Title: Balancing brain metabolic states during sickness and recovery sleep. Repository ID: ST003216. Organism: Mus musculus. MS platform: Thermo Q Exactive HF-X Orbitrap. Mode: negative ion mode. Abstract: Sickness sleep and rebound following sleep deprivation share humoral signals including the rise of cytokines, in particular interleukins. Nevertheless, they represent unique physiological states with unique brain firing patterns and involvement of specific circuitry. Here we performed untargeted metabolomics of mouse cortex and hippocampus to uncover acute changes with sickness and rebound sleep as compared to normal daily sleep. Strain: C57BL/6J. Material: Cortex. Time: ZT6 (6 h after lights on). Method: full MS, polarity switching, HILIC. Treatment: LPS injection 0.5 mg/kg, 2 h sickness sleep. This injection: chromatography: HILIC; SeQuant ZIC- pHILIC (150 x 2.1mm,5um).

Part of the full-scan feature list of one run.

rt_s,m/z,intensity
527,86.5148,3.0e6
527,331.5550,2.2e6
527,96.0202,8.5e5
527,739.2650,4.9e5
527,97.0280,4.0e5
527,86.7657,3.5e5
528,346.1062,1.7e6
528,346.0065,9.8e5
528,346.0715,8.7e5
528,253.1304,6.4e5
528,242.0546,5.4e5
528,249.0549,5.2e5
530,664.1183,2.5e6
530,161.0453,8.5e5
531,458.0483,7.0e5
531,153.0358,4.4e5
532,112.0515,4.4e6
532,93.0344,4.0e6
532,793.1724,4.2e5
533,101.0607,4.3e6
533,143.1076,3.5e6
533,653.1402,3.3e6
534,138.0195,3.5e6
534,76.5199,2.1e6
534,143.0460,8.1e5
535,121.0293,4.0e6
535,306.0629,1.2e6
535,418.0689,1.0e6
535,102.0559,8.9e5
535,306.0926,5.6e5
535,207.0144,3.8e5
535,635.1427,3.4e5
536,157.1232,4.5e6
536,87.0450,3.5e6
536,135.5406,8.2e5
536,160.0072,7.8e5
536,129.5406,7.4e5
536,153.0329,4.9e5
536,153.0668,3.9e5
536,286.0599,3.9e5
536,179.0461,3.6e5
537,307.0743,3.5e6
537,76.5200,3.4e6
537,613.1606,3.3e6
537,188.0562,3.1e6
537,76.5207,3.0e6
537,288.0658,2.1e6
537,153.5324,2.1e6
537,254.0781,1.9e6
537,228.0989,1.2e6
537,218.0668,1.1e6
537,969.1867,1.1e6
537,210.0882,1.0e6
537,431.0909,9.3e5
537,388.0583,6.0e5
537,408.0113,4.6e5
537,76.7708,4.1e5
537,257.0544,3.5e5
537,185.0566,3.4e5
538,147.0490,3.6e6
538,80.9746,2.9e6
538,177.0338,5.8e5
538,152.5330,5.3e5
538,260.0886,4.1e5
538,197.0566,3.9e5
538,307.6414,3.4e5
540,146.0581,2.4e6
540,291.1310,1.1e6
540,808.1717,5.4e5
540,167.0436,3.6e5
541,146.0581,2.4e6
541,101.0719,1.3e6
541,121.0406,1.2e6
541,125.0355,8.6e5
541,107.0249,7.1e5
541,227.0437,6.2e5
541,306.0943,3.6e5
541,482.0402,3.5e5
542,146.0306,4.0e6
542,145.0668,7.4e5
542,292.1150,3.6e5
543,101.0606,4.3e6
543,145.0760,2.0e6
543,145.0657,1.9e6
543,145.0678,5.3e5
543,131.0007,4.6e5
544,131.0460,2.5e6
544,146.0518,1.5e6
544,487.1778,1.3e6
544,328.0583,1.3e6
544,146.0132,1.1e6
544,144.0666,7.9e5
544,809.1562,4.4e5
545,174.9565,4.1e6
545,87.0450,3.0e6
545,84.0090,1.6e6
545,102.0639,7.3e5
545,263.0089,7.0e5
545,172.9007,4.6e5
545,170.0457,4.4e5
